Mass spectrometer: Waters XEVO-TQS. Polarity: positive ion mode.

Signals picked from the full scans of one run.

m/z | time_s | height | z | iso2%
487.496 | 119 | 1.3e8 | - | -
155.275 | 131 | 1.3e8 | - | -
155.212 | 131 | 1.3e8 | - | -
155.086 | 131 | 1.3e8 | - | -
155.023 | 131 | 1.3e8 | 2 | -
155.149 | 131 | 1.3e8 | - | -
154.960 | 131 | 1.3e8 | 2 | -
154.897 | 131 | 1.3e8 | - | -
154.707 | 131 | 1.3e8 | - | -
184.896 | 131 | 1.3e8 | - | -
184.959 | 131 | 1.3e8 | 2 | -
137.249 | 131 | 1.3e8 | - | -
136.871 | 131 | 1.3e8 | - | -
136.934 | 131 | 1.3e8 | - | -
136.997 | 131 | 1.3e8 | - | -
137.060 | 131 | 1.3e8 | - | -
137.123 | 131 | 1.3e8 | - | -
137.186 | 131 | 1.3e8 | - | -
154.771 | 133 | 1.3e8 | - | -
185.212 | 133 | 1.3e8 | - | -
185.149 | 133 | 1.3e8 | - | -
185.086 | 133 | 1.3e8 | - | -
185.023 | 133 | 1.3e8 | 2 | -
226.996 | 173 | 1.3e8 | 2 | -
227.059 | 173 | 1.3e8 | 2 | -
227.122 | 173 | 1.3e8 | 2 | -
227.185 | 173 | 1.3e8 | 2 | -
226.870 | 173 | 1.3e8 | - | -
226.933 | 173 | 1.3e8 | - | -
227.248 | 173 | 1.3e8 | 2 | -
226.807 | 173 | 1.3e8 | - | -
226.743 | 173 | 1.3e8 | - | -
226.680 | 173 | 1.3e8 | - | -
226.617 | 173 | 1.3e8 | - | -
227.311 | 173 | 1.3e8 | 2 | -
486.488 | 206 | 1.3e8 | - | -
486.299 | 206 | 1.3e8 | - | -
486.236 | 206 | 1.3e8 | - | -
486.362 | 206 | 1.3e8 | - | -
486.173 | 208 | 1.3e8 | - | -
486.110 | 208 | 1.3e8 | - | -
486.425 | 208 | 1.3e8 | - | -
457.882 | 208 | 1.3e8 | - | -
457.945 | 208 | 1.3e8 | - | -
155.590 | 218 | 1.3e8 | - | -
156.220 | 218 | 1.3e8 | - | -
459.646 | 222 | 1.3e8 | - | -
485.795 | 224 | 1.3e8 | - | -
334.504 | 228 | 1.3e8 | 2 | -
334.063 | 228 | 1.3e8 | - | -
334.000 | 228 | 1.3e8 | - | -
333.937 | 228 | 1.3e8 | - | -
305.454 | 230 | 1.3e8 | - | -
362.420 | 230 | 1.3e8 | - | -
362.357 | 230 | 1.3e8 | - | -
362.294 | 230 | 1.3e8 | 2 | -
362.231 | 230 | 1.3e8 | 2 | -
362.105 | 230 | 1.3e8 | - | -
361.916 | 230 | 1.3e8 | - | -
361.853 | 230 | 1.3e8 | - | -
362.168 | 230 | 1.3e8 | - | -
305.517 | 232 | 1.3e8 | - | -
305.580 | 232 | 1.3e8 | - | -
362.483 | 232 | 1.3e8 | - | -
362.042 | 232 | 1.3e8 | - | -
361.979 | 232 | 1.3e8 | - | -
362.546 | 232 | 1.3e8 | - | -
334.630 | 236 | 1.3e8 | 2 | -
240.419 | 240 | 1.3e8 | - | -
240.293 | 240 | 1.3e8 | - | -
240.230 | 240 | 1.3e8 | 2 | -
240.167 | 240 | 1.3e8 | 2 | -
240.104 | 240 | 1.3e8 | 2 | -
240.356 | 240 | 1.3e8 | - | -
305.454 | 242 | 1.3e8 | - | -
240.041 | 242 | 1.3e8 | - | -
334.567 | 244 | 1.3e8 | - | -
305.517 | 248 | 1.3e8 | - | -
339.230 | 254 | 1.3e8 | 2 | -
339.167 | 254 | 1.3e8 | 2 | -
339.104 | 254 | 1.3e8 | 2 | -
339.041 | 254 | 1.3e8 | 2 | -
338.978 | 254 | 1.3e8 | 2 | -
338.915 | 254 | 1.3e8 | 2 | -
338.852 | 254 | 1.3e8 | - | -
338.789 | 254 | 1.3e8 | - | -
338.726 | 254 | 1.3e8 | - | -
338.663 | 254 | 1.3e8 | - | -
338.600 | 254 | 1.3e8 | - | -
338.537 | 254 | 1.3e8 | - | -
244.956 | 258 | 1.3e8 | - | -
244.830 | 258 | 1.3e8 | - | -
244.893 | 258 | 1.3e8 | - | -
172.670 | 258 | 1.3e8 | - | -
244.767 | 258 | 1.3e8 | - | -
173.300 | 258 | 1.3e8 | - | -
173.237 | 258 | 1.3e8 | - | -
245.019 | 258 | 1.3e8 | 2 | -
244.704 | 258 | 1.3e8 | - | -
245.209 | 258 | 1.3e8 | - | -
245.335 | 258 | 1.3e8 | - | -
245.272 | 258 | 1.3e8 | - | -
245.082 | 258 | 1.3e8 | 2 | -
245.146 | 258 | 1.3e8 | - | -
172.733 | 260 | 1.3e8 | - | -
172.985 | 260 | 1.3e8 | - | -
172.922 | 260 | 1.3e8 | - | -
172.859 | 260 | 1.3e8 | - | -
172.796 | 260 | 1.3e8 | - | -
173.174 | 260 | 1.3e8 | - | -
173.111 | 260 | 1.3e8 | - | -
173.048 | 260 | 1.3e8 | - | -
339.104 | 266 | 1.3e8 | - | -
338.789 | 266 | 1.3e8 | - | -
152.186 | 268 | 1.3e8 | - | -
151.997 | 268 | 1.3e8 | - | -
151.934 | 268 | 1.3e8 | - | -
151.808 | 268 | 1.3e8 | - | -
151.745 | 268 | 1.3e8 | - | -
114.055 | 268 | 1.3e8 | - | -
114.118 | 268 | 1.3e8 | - | -
114.181 | 268 | 1.3e8 | - | -
114.244 | 268 | 1.3e8 | - | -
114.307 | 268 | 1.3e8 | - | -
114.370 | 268 | 1.3e8 | - | -
113.740 | 268 | 1.3e8 | - | -
113.803 | 268 | 1.3e8 | - | -
113.866 | 268 | 1.3e8 | - | -
113.992 | 268 | 1.3e8 | - | -
113.929 | 268 | 1.3e8 | - | -
113.677 | 268 | 1.3e8 | - | -
113.613 | 268 | 1.3e8 | - | -
113.550 | 268 | 1.3e8 | - | -
151.493 | 270 | 1.3e8 | - | -
151.556 | 270 | 1.3e8 | - | -
152.312 | 270 | 1.3e8 | - | -
152.249 | 270 | 1.3e8 | - | -
152.123 | 270 | 1.3e8 | - | -
152.060 | 270 | 1.3e8 | - | -
151.871 | 270 | 1.3e8 | - | -
151.682 | 270 | 1.3e8 | - | -
151.619 | 270 | 1.3e8 | - | -
114.937 | 270 | 1.3e8 | - | -
115.126 | 270 | 1.3e8 | - | -
114.433 | 270 | 1.3e8 | - | -
135.862 | 270 | 1.3e8 | - | -
135.926 | 270 | 1.3e8 | - | -
135.989 | 270 | 1.3e8 | - | -
136.052 | 270 | 1.3e8 | - | -
136.115 | 270 | 1.3e8 | - | -
136.178 | 270 | 1.3e8 | - | -
136.241 | 270 | 1.3e8 | - | -
136.304 | 270 | 1.3e8 | - | -
135.799 | 270 | 1.3e8 | - | -
135.736 | 270 | 1.3e8 | - | -
135.547 | 270 | 1.3e8 | - | -
135.610 | 270 | 1.3e8 | - | -
135.673 | 270 | 1.3e8 | - | -
115.063 | 272 | 1.3e8 | - | -
282.831 | 310 | 1.3e8 | - | -
282.894 | 310 | 1.3e8 | - | -
282.957 | 310 | 1.3e8 | - | -
283.020 | 310 | 1.3e8 | - | -
283.083 | 310 | 1.3e8 | - | -
283.146 | 310 | 1.3e8 | - | -
282.768 | 310 | 1.3e8 | - | -
283.272 | 312 | 1.3e8 | - | -
244.956 | 314 | 1.3e8 | - | -
244.830 | 314 | 1.3e8 | - | -
282.579 | 314 | 1.3e8 | - | -
282.642 | 314 | 1.3e8 | - | -
282.705 | 314 | 1.3e8 | - | -
283.209 | 314 | 1.3e8 | - | -
282.453 | 314 | 1.3e8 | - | -
282.516 | 314 | 1.3e8 | - | -
283.335 | 314 | 1.3e8 | - | -
244.767 | 314 | 1.3e8 | - | -
245.209 | 314 | 1.3e8 | - | -
245.146 | 314 | 1.3e8 | - | -
245.272 | 314 | 1.3e8 | - | -
245.019 | 314 | 1.3e8 | - | -
245.082 | 314 | 1.3e8 | - | -
244.893 | 316 | 1.3e8 | - | -
283.398 | 316 | 1.3e8 | - | -
244.704 | 316 | 1.3e8 | - | -
245.335 | 316 | 1.3e8 | - | -
245.398 | 316 | 1.3e8 | - | -
244.578 | 316 | 1.3e8 | - | -
244.641 | 316 | 1.3e8 | - | -
244.515 | 318 | 1.3e8 | - | -
283.524 | 320 | 1.3e8 | - | -
245.461 | 320 | 1.3e8 | - | -
267.265 | 322 | 1.3e8 | 2 | -
266.887 | 322 | 1.3e8 | - | -
266.950 | 322 | 1.3e8 | 2 | -
267.139 | 322 | 1.3e8 | 2 | -
283.461 | 324 | 1.3e8 | - | -
267.013 | 324 | 1.3e8 | 2 | -
267.076 | 324 | 1.3e8 | 2 | -
302.114 | 346 | 1.3e8 | - | -
